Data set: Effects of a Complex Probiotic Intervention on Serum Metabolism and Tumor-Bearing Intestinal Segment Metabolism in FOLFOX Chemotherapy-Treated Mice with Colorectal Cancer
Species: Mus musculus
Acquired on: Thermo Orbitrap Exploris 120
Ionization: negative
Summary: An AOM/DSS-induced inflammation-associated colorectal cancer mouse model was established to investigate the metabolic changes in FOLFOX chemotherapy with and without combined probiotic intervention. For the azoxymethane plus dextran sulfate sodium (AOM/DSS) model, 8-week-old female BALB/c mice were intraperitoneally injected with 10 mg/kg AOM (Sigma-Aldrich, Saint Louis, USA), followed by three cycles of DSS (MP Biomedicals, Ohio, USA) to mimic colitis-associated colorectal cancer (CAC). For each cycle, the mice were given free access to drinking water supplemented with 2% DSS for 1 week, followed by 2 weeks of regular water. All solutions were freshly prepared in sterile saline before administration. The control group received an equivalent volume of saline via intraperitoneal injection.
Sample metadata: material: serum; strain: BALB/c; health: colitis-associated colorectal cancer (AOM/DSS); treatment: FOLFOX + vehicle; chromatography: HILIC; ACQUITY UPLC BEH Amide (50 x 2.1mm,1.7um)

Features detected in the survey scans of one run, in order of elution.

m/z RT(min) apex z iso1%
341.083 3.17 7.4e5 1 11
88.040 3.17 6.4e5 - -
363.073 3.17 5.4e5 1 14
173.056 3.17 3.0e5 - -
230.114 3.17 5.9e4 - -
413.167 3.17 4.4e4 - -
103.003 3.18 4.3e4 - -
225.076 3.20 1.7e5 - -
254.015 3.20 1.0e5 - -
213.113 3.20 9.6e4 - -
236.004 3.20 4.5e4 - -
170.942 3.20 3.6e4 - -
236.918 3.20 2.7e4 - -
307.083 3.21 8.2e4 - -
243.123 3.21 7.4e4 - -
360.931 3.21 3.4e4 - -
181.014 3.21 2.5e4 - -
199.097 3.22 2.7e5 - -
241.108 3.22 3.7e4 - -
458.908 3.22 2.8e4 - -
201.113 3.24 9.7e4 - -
478.984 3.24 2.9e4 - -
235.953 3.25 4.1e4 - -
721.956 3.29 2.0e6 - -
389.999 3.29 9.9e5 - -
103.040 3.29 6.8e5 - -
127.001 3.30 1.5e6 - -
968.466 3.30 1.4e6 - -
171.027 3.30 1.2e6 - -
485.001 3.30 7.8e5 - -
710.978 3.30 7.7e5 - -
567.004 3.30 6.5e5 - -
417.035 3.30 6.2e5 - -
698.998 3.31 1.7e6 - -
373.009 3.31 1.6e6 - -
1131.969 3.31 1.4e6 - -
619.017 3.31 1.3e6 - -
673.025 3.31 1.2e6 - -
751.980 3.31 1.1e6 - -
576.996 3.31 1.0e6 - -
117.257 3.31 4.4e5 - -
699.499 3.31 4.3e5 - -
101.024 3.31 3.5e5 - -
1190.512 3.32 1.9e6 - -
1120.490 3.32 1.9e6 - -
537.014 3.32 1.6e6 - -
97.672 3.32 1.6e6 - -
79.560 3.32 1.2e6 - -
291.006 3.32 1.1e6 - -
701.020 3.32 9.9e5 - -
109.445 3.32 8.5e5 - -
1173.475 3.32 7.0e5 - -
88.671 3.32 6.6e5 - -
649.007 3.32 6.4e5 - -
82.003 3.32 6.0e5 - -
335.032 3.32 5.4e5 - -
96.757 3.32 5.3e5 - -
499.038 3.32 5.1e5 - -
401.040 3.32 5.0e5 - -
99.003 3.32 4.9e5 - -
731.010 3.32 4.7e5 - -
85.335 3.32 4.6e5 - -
581.041 3.32 4.6e5 - -
108.114 3.32 4.4e5 - -
96.755 3.32 4.3e5 - -
86.667 3.32 4.2e5 - -
116.972 3.32 4.1e5 - -
155.032 3.32 3.6e5 - -
76.256 3.32 3.2e5 - -
463.011 3.32 2.9e5 - -
455.012 3.33 1.8e6 - -
70.449 3.33 1.6e6 - -
575.493 3.33 1.4e6 - -
82.111 3.33 1.4e6 - -
91.222 3.33 1.2e6 - -
100.334 3.33 1.0e6 - -
1125.387 3.33 9.9e5 - -
89.891 3.33 6.3e5 - -
118.557 3.33 5.8e5 - -
306.013 3.33 5.8e5 - -
715.996 3.33 5.5e5 - -
553.011 3.33 5.4e5 - -
124.001 3.33 5.1e5 - -
402.999 3.33 5.1e5 - -
115.894 3.33 5.1e5 - -
94.447 3.33 4.9e5 - -
80.780 3.33 4.5e5 - -
182.012 3.33 4.4e5 - -
73.111 3.33 2.8e5 - -
74.331 3.33 2.5e5 - -
1050.469 3.34 1.3e6 - -
1132.473 3.34 8.8e5 - -
483.043 3.34 4.3e5 - -
752.480 3.34 3.9e5 - -
533.989 3.35 1.5e6 - -
72.999 3.35 1.5e6 - -
1091.471 3.35 1.2e6 2 110
1143.952 3.35 1.1e6 2 76
1009.468 3.35 1.1e6 2 135
472.002 3.35 6.2e5 - -
595.489 3.35 6.1e5 - -
553.985 3.35 6.0e5 - -
636.490 3.35 5.9e5 - -
73.029 3.35 3.6e5 - -
852.978 3.35 2.9e5 - -
669.476 3.36 2.0e6 - -
635.987 3.36 1.7e6 - -
1020.946 3.36 1.7e6 - -
938.943 3.36 1.6e6 - -
927.465 3.36 1.5e6 2 108
628.475 3.36 1.5e6 2 43
804.461 3.36 1.5e6 - -
979.945 3.36 1.4e6 - -
886.464 3.36 1.4e6 - -
1061.947 3.36 1.3e6 - -
1102.949 3.36 1.2e6 - -
845.461 3.36 1.2e6 2 108
770.974 3.36 1.1e6 - -
1114.930 3.36 1.1e6 - -
676.990 3.36 1.0e6 - -
942.995 3.36 8.6e5 - -
1073.928 3.36 8.2e5 - -
980.447 3.36 7.2e5 - -
1184.952 3.36 6.6e5 - -
1062.451 3.36 6.5e5 - -
1048.959 3.36 6.2e5 - -
939.446 3.36 6.0e5 - -
1021.450 3.36 5.5e5 - -
1033.428 3.36 4.8e5 - -
1185.454 3.36 4.6e5 - -
677.492 3.36 4.0e5 - -
554.010 3.36 3.3e5 - -
209.003 3.36 2.6e5 - -
594.987 3.37 1.7e6 - -
688.971 3.37 1.7e6 - -
856.940 3.37 1.5e6 - -
950.924 3.37 1.5e6 - -
647.969 3.37 1.5e6 - -
897.942 3.37 1.4e6 2 60
729.972 3.37 1.3e6 2 61
815.940 3.37 1.2e6 - -
1032.927 3.37 1.2e6 - -
763.459 3.37 9.3e5 2 66
774.938 3.37 8.8e5 2 48
966.956 3.37 8.7e5 - -
868.921 3.37 8.7e5 1 36
909.923 3.37 7.9e5 - -
991.926 3.37 7.1e5 2 64
722.458 3.37 6.7e5 - -
689.473 3.37 5.2e5 - -
857.443 3.37 5.1e5 - -
648.471 3.37 4.9e5 - -
835.937 3.37 4.4e5 - -
607.470 3.37 4.1e5 - -
864.958 3.37 3.1e5 - -
130.087 3.37 2.4e5 - -
532.981 3.39 1.7e6 - -
498.054 3.39 1.5e6 - -
334.048 3.39 1.4e6 - -
606.968 3.39 1.3e6 - -
580.057 3.39 1.1e6 - -
884.952 3.39 1.1e6 - -
639.954 3.39 1.0e6 2 40
545.970 3.39 9.5e5 2 35
598.953 3.39 9.5e5 - -
662.060 3.39 8.9e5 - -
782.954 3.39 7.4e5 - -
565.967 3.39 6.9e5 - -
741.953 3.39 6.8e5 2 54
700.951 3.39 6.7e5 2 58
252.045 3.39 6.4e5 - -
802.951 3.39 6.3e5 - -
733.937 3.39 5.8e5 - -
681.457 3.39 4.2e5 2 126
827.921 3.39 4.0e5 - -
753.934 3.39 3.5e5 - -
816.443 3.39 3.4e5 - -
622.078 3.40 1.7e6 - -
704.081 3.40 1.0e6 - -
215.039 3.40 9.9e5 - -
892.047 3.40 6.1e5 - -
119.016 3.40 5.4e5 - -
663.497 3.40 5.1e5 - -
604.016 3.40 4.7e5 - -
618.949 3.40 4.7e5 - -
659.949 3.40 4.4e5 - -
786.919 3.40 4.1e5 - -
173.017 3.40 3.8e5 - -
720.948 3.40 3.7e5 - -
794.936 3.40 3.7e5 - -
179.037 3.40 2.7e5 - -
374.041 3.40 2.1e5 - -
522.015 3.40 1.8e5 - -
480.055 3.41 1.9e6 - -
398.052 3.41 1.8e6 - -
728.042 3.41 1.7e6 1 19
316.049 3.41 1.6e6 - -
234.046 3.41 1.6e6 - -
562.058 3.41 1.2e6 - -
152.043 3.41 1.2e6 - -
